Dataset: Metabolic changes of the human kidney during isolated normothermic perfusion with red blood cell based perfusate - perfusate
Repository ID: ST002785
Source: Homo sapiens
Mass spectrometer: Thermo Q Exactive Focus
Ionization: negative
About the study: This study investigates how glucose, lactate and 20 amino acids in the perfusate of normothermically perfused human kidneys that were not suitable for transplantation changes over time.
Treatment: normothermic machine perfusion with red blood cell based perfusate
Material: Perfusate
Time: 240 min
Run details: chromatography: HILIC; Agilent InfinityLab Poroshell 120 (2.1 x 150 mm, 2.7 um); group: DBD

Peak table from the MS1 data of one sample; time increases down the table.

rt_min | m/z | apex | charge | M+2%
13.87 | 125.900 | 4.1e4 | - | -
13.88 | 96.977 | 6.5e4 | - | -
13.90 | 78.958 | 2.5e5 | - | -
13.90 | 76.970 | 4.9e4 | - | -
13.92 | 84.009 | 5.1e4 | - | -
13.93 | 175.004 | 4.7e4 | - | -
13.94 | 76.979 | 3.2e4 | - | -
13.95 | 111.009 | 5.3e4 | - | -
13.95 | 78.958 | 2.4e5 | - | -
13.96 | 80.974 | 1.7e5 | - | -
13.96 | 130.060 | 2.9e4 | - | -
13.97 | 115.007 | 2.3e5 | - | -
13.97 | 76.970 | 4.8e4 | - | -
13.97 | 139.080 | 3.2e4 | - | -
13.97 | 188.058 | 2.9e4 | - | -
13.99 | 141.063 | 2.8e4 | - | -
13.99 | 96.977 | 6.3e4 | - | -
14.00 | 87.045 | 4.2e4 | - | -
14.00 | 156.895 | 3.5e4 | - | -
14.01 | 78.958 | 2.3e5 | - | -
14.02 | 175.006 | 3.8e4 | - | -
14.02 | 125.900 | 4.3e4 | - | -
14.03 | 209.030 | 3.0e4 | - | -
14.03 | 122.034 | 2.9e4 | - | -
14.04 | 294.831 | 7.7e4 | - | -
14.04 | 125.900 | 4.6e4 | - | -
14.04 | 140.972 | 3.5e4 | - | -
14.04 | 136.891 | 2.8e4 | - | -
14.05 | 76.970 | 6.1e4 | - | -
14.05 | 188.058 | 2.9e4 | - | -
14.06 | 78.958 | 2.4e5 | - | -
14.06 | 119.000 | 5.1e4 | - | -
14.06 | 140.973 | 3.2e4 | - | -
14.06 | 174.905 | 5.4e4 | - | -
14.06 | 182.997 | 3.0e4 | - | -
14.09 | 175.019 | 2.2e5 | - | -
14.09 | 76.970 | 4.6e4 | - | -
14.09 | 115.007 | 2.3e5 | - | -
14.09 | 117.019 | 8.1e4 | - | -
14.09 | 119.070 | 5.0e4 | - | -
14.10 | 156.894 | 3.5e4 | - | -
14.10 | 141.062 | 2.8e4 | - | -
14.13 | 125.900 | 4.9e4 | - | -
14.13 | 159.077 | 3.0e4 | - | -
14.14 | 78.958 | 2.2e5 | - | -
14.14 | 76.970 | 4.8e4 | - | -
14.19 | 96.977 | 7.5e4 | - | -
14.20 | 175.019 | 2.0e5 | - | -
14.20 | 125.900 | 4.2e4 | - | -
14.21 | 158.127 | 2.9e4 | - | -
14.22 | 76.970 | 6.0e4 | - | -
14.23 | 78.958 | 2.2e5 | - | -
14.23 | 174.899 | 6.3e4 | - | -
14.23 | 85.029 | 5.4e4 | - | -
14.25 | 175.017 | 2.2e5 | - | -
14.25 | 96.977 | 6.6e4 | - | -
14.26 | 174.893 | 2.1e5 | - | -
14.26 | 78.959 | 1.8e5 | - | -
14.27 | 96.985 | 3.1e4 | - | -
14.29 | 119.070 | 4.3e4 | - | -
14.29 | 111.008 | 6.6e4 | - | -
14.29 | 196.914 | 5.5e4 | - | -
14.29 | 125.900 | 5.2e4 | - | -
14.30 | 76.970 | 5.6e4 | - | -
14.34 | 414.858 | 2.8e4 | - | -
14.35 | 175.017 | 2.1e5 | - | -
14.35 | 119.069 | 5.0e4 | - | -
14.36 | 176.063 | 3.1e4 | - | -
14.36 | 196.903 | 3.6e4 | - | -
14.37 | 217.853 | 6.9e4 | - | -
14.37 | 294.831 | 6.7e4 | - | -
14.37 | 151.040 | 3.6e4 | - | -
14.38 | 118.999 | 5.3e4 | - | -
14.40 | 78.958 | 2.2e5 | - | -
14.41 | 174.894 | 2.1e5 | - | -
14.41 | 119.000 | 4.9e4 | - | -
14.41 | 274.915 | 3.0e4 | - | -
14.43 | 96.977 | 7.6e4 | - | -
14.43 | 125.900 | 4.7e4 | - | -
14.44 | 76.970 | 5.6e4 | - | -
14.44 | 175.005 | 4.4e4 | - | -
14.44 | 76.979 | 3.5e4 | - | -
14.45 | 175.018 | 2.1e5 | - | -
14.47 | 76.970 | 6.0e4 | - | -
14.49 | 78.958 | 1.9e5 | - | -
14.49 | 119.000 | 5.0e4 | - | -
14.49 | 145.077 | 3.0e4 | - | -
14.49 | 174.894 | 2.2e5 | - | -
14.50 | 125.900 | 4.2e4 | - | -
14.50 | 115.007 | 2.3e5 | - | -
14.51 | 76.970 | 5.5e4 | - | -
14.53 | 175.020 | 1.8e5 | - | -
14.53 | 119.070 | 4.2e4 | - | -
14.53 | 130.060 | 3.3e4 | - | -
14.56 | 96.977 | 6.6e4 | - | -
14.57 | 76.970 | 6.3e4 | - | -
14.57 | 175.017 | 1.9e5 | - | -
14.58 | 174.899 | 5.4e4 | - | -
14.58 | 174.907 | 4.0e4 | - | -
14.59 | 118.927 | 2.9e4 | - | -
